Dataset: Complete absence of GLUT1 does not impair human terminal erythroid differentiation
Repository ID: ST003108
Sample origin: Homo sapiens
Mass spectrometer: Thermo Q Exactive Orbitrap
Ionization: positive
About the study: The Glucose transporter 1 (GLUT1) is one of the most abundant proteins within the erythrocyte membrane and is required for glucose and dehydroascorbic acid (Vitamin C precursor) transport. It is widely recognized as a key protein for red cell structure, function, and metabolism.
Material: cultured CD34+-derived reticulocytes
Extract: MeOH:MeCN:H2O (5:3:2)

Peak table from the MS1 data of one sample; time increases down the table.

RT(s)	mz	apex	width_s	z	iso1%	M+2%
120	272.2942	5.3e4	3	-	-	-
120	502.2921	4.7e4	16	-	-	-
120	314.3048	3.2e4	3	-	-	-
120	397.3234	2.9e4	8	-	-	-
121	264.0898	2.0e5	2	-	-	-
121	255.1586	1.5e5	2	-	-	-
121	225.0426	1.5e5	2	-	-	-
121	366.2398	1.3e5	2	1	23	-
121	263.0558	1.2e5	2	-	-	-
121	249.1845	1.2e5	2	-	-	-
121	729.5894	1.0e5	10	1	47	-
121	175.1116	1.0e5	2	-	-	-
121	115.1120	9.4e4	2	-	-	-
121	125.0000	7.0e4	13	-	-	-
121	137.0596	6.9e4	2	-	-	-
121	678.4693	5.4e4	4	1	50	-
121	707.5404	4.6e4	9	-	-	-
121	381.3106	4.2e4	2	-	-	-
121	717.5889	3.3e4	11	-	-	-
121	746.5668	3.1e4	10	1	51	-
121	279.2790	3.1e4	2	-	-	-
121	837.6025	2.8e4	5	-	-	-
121	193.1224	2.6e4	2	-	-	-
121	730.5386	2.5e4	11	-	-	-
121	530.3235	2.4e4	4	-	-	-
121	369.3478	2.3e4	2	-	-	-
121	819.5943	2.3e4	11	-	-	-
121	270.2787	2.0e4	4	-	-	-
121	788.6679	1.9e4	10	-	-	-
121	792.5510	1.8e4	2	-	-	-
121	673.5265	1.7e4	9	-	-	-
121	733.6134	1.7e4	7	-	-	-
121	657.2019	1.4e4	2	-	-	-
121	322.2580	1.4e4	7	-	-	-
121	163.1115	2.5e5	2	-	-	-
121	298.3463	2.4e5	2	1	23	-
121	330.3360	2.1e5	2	1	19	-
121	785.5872	1.5e5	10	-	-	-
121	109.0651	1.3e5	2	-	-	-
121	814.6862	1.1e5	7	-	-	-
121	279.0929	1.1e5	2	-	-	-
121	731.6048	9.1e4	14	-	-	-
121	735.5715	7.9e4	13	1	26	-
121	353.3520	7.4e4	2	-	-	-
121	811.6641	6.1e4	10	1	59	-
121	387.1793	5.8e4	2	-	-	-
121	636.4223	5.1e4	2	1	29	-
121	221.1170	5.1e4	2	-	-	-
121	594.4122	4.0e4	3	-	-	-
121	785.6488	3.9e4	10	-	-	-
121	339.3364	3.9e4	2	-	-	-
121	351.3363	3.2e4	2	-	-	-
121	724.5241	3.1e4	14	-	-	-
121	803.5984	2.9e4	7	-	-	-
121	781.5914	2.9e4	21	-	-	-
121	800.5794	2.4e4	11	-	-	-
121	714.5056	2.1e4	13	-	-	-
121	747.6069	1.8e4	9	-	-	-
121	674.1344	1.6e4	2	-	-	-
121	311.2207	1.6e4	5	-	-	-
121	783.6328	1.6e4	7	-	-	-
121	166.0627	1.5e4	5	-	-	-
122	450.3572	2.8e5	2	1	31	-
122	295.2263	2.3e5	2	1	23	-
122	412.3415	1.6e5	2	1	28	-
122	328.2111	9.4e4	2	-	-	-
122	293.1742	6.0e4	4	-	-	-
122	177.1636	3.6e4	2	-	-	-
122	275.1635	1.3e4	3	-	-	-
122	313.2368	1.8e5	2	-	-	-
122	161.0960	1.4e5	2	-	-	-
122	262.1434	1.3e5	2	-	-	-
122	107.0495	1.0e5	2	-	-	-
122	442.3159	1.0e5	2	-	-	-
122	203.1065	8.3e4	2	-	-	-
122	435.2139	8.0e4	2	-	-	-
122	339.1540	4.0e4	2	-	-	-
122	185.1535	3.0e4	3	-	-	-
122	117.0661	2.4e4	6	-	-	-
122	75.0561	2.3e4	15	-	-	-
122	259.1691	1.5e5	2	-	-	-
122	314.3414	1.1e5	2	1	26	-
122	395.2425	5.2e4	2	-	-	-
122	268.2995	2.6e4	3	-	-	-
122	423.2347	2.5e4	2	-	-	-
122	181.1222	2.5e4	2	-	-	-
122	309.1692	2.1e4	2	-	-	-
122	418.2793	2.0e4	2	-	-	-
122	283.2628	2.0e4	17	-	-	-
122	328.3206	1.4e4	5	-	-	-
123	256.2996	2.8e5	3	1	18	-
123	380.2558	1.8e5	3	1	21	-
123	247.1304	7.4e4	2	-	-	-
123	265.1791	2.1e4	4	-	-	-
123	255.2315	1.8e4	5	-	-	-
123	198.1852	2.0e5	2	-	-	-
123	255.1225	7.7e4	1	-	-	-
123	356.2427	6.3e4	2	-	-	-
123	237.1119	5.5e4	2	-	-	-
123	480.2125	5.5e4	2	-	-	-
123	329.0048	4.4e4	1	-	-	-
124	701.5581	2.7e5	9	1	41	-
124	813.6828	2.3e5	13	-	-	-
124	794.6037	2.3e5	10	1	43	14
124	734.5682	2.0e5	10	-	-	-
124	371.3264	1.8e5	2	1	22	-
124	732.5527	1.6e5	12	1	43	-
124	750.5420	1.2e5	17	1	44	-
124	706.5370	1.1e5	13	-	-	-
124	90.9773	9.0e4	2	-	-	-
124	768.5880	8.4e4	6	1	47	29
124	452.3727	8.3e4	2	-	-	-
124	269.1281	6.9e4	2	-	-	-
124	754.5343	6.5e4	2	-	-	-
124	546.3523	6.4e4	3	1	30	-
124	482.3596	5.9e4	3	1	27	-
124	372.3469	5.9e4	2	-	-	-
124	780.5875	5.9e4	15	-	-	-
124	73.0656	5.9e4	2	-	-	-
124	299.1826	5.1e4	6	-	-	-
124	354.3183	4.8e4	13	-	-	-
124	746.6036	4.5e4	7	-	-	-
124	796.5819	4.5e4	39	1	53	-
124	72.0452	4.4e4	20	-	-	-
124	778.5724	4.3e4	19	1	53	-
124	732.6058	4.1e4	11	-	-	-
124	770.5657	4.1e4	14	1	45	-
124	802.5955	4.0e4	11	-	-	-
124	805.5532	4.0e4	2	-	-	-
124	792.5874	3.8e4	6	1	49	-
124	744.5515	3.7e4	15	-	-	-
124	815.6904	3.5e4	14	-	-	-
124	787.6635	3.4e4	14	-	-	-
124	500.2768	3.3e4	2	-	-	-
124	127.1119	3.2e4	2	-	-	-
124	772.5469	3.1e4	5	1	56	-
124	468.3441	3.0e4	3	-	-	-
124	766.5721	3.0e4	3	-	-	-
124	342.2775	2.9e4	10	-	-	-
124	809.6493	2.8e4	6	-	-	-
124	772.5822	2.7e4	14	-	-	-
124	798.6345	2.7e4	10	1	62	-
124	741.5256	2.7e4	20	-	-	-
124	748.5264	2.5e4	17	1	48	-
124	722.5106	2.4e4	6	-	-	-
124	510.3913	2.4e4	6	-	-	-
124	728.5575	2.4e4	6	-	-	-
124	85.0655	2.4e4	2	-	-	-
124	719.5400	2.0e4	10	-	-	-
124	772.6189	1.8e4	7	-	-	-
124	774.6329	1.7e4	5	-	-	-
124	194.1539	1.3e4	4	-	-	-
124	383.3304	1.2e4	4	-	-	-
124	263.1617	1.2e4	3	-	-	-
124	257.1144	1.5e5	2	-	-	-
124	284.3307	1.4e5	2	-	-	-
124	415.2108	9.5e4	1	-	-	-
124	413.0722	9.5e4	2	-	-	-
124	823.6564	7.7e4	2	1	55	-
124	437.1929	6.6e4	1	-	-	-
124	298.3101	6.2e4	4	1	18	-
124	373.0798	4.5e4	2	-	-	-
124	423.3221	4.3e4	3	-	-	-
124	744.5882	3.0e4	6	1	59	-
124	464.3494	2.7e4	2	-	-	-
124	165.0909	2.2e4	3	-	-	-
124	346.3465	2.2e4	2	-	-	-
124	289.6732	2.0e4	3	-	-	-
124	319.3102	1.7e4	2	-	-	-
124	680.4498	1.7e4	2	-	-	-
124	777.5599	1.5e4	21	-	-	-
124	267.1948	1.4e4	5	-	-	-
124	295.1899	1.4e5	2	-	-	-
124	331.3101	7.2e4	2	-	-	-
124	342.3362	3.9e4	2	-	-	-
124	141.0851	3.7e4	20	-	-	-
124	297.2421	2.4e4	12	-	-	-
124	227.2002	1.4e4	2	-	-	-
125	440.4091	1.6e5	2	1	29	-
125	172.1694	4.6e4	2	-	-	-
125	161.9870	3.7e4	2	-	-	-
125	177.0769	1.1e4	2	-	-	-
125	309.3258	2.5e5	3	1	21	-
125	304.2994	1.5e5	4	-	-	-
125	358.3673	1.1e5	2	1	23	-
125	221.1507	1.7e4	2	-	-	-
125	478.3882	1.2e4	2	-	-	-
126	335.2187	6.5e4	5	1	20	-
126	413.2865	5.5e4	2	-	-	-
126	251.1636	2.9e4	2	-	-	-
126	373.2945	2.0e4	2	-	-	-
126	256.2267	4.3e4	2	-	-	-
126	431.3238	4.1e4	2	-	-	-
126	409.3420	3.3e4	2	-	-	-
126	183.1742	1.9e4	6	-	-	-
126	153.1273	1.9e4	4	-	-	-
126	201.1846	1.8e4	2	-	-	-
126	137.1324	1.6e4	2	-	-	-
127	832.5814	2.7e5	2	1	48	27
127	806.5665	2.3e5	3	1	50	-
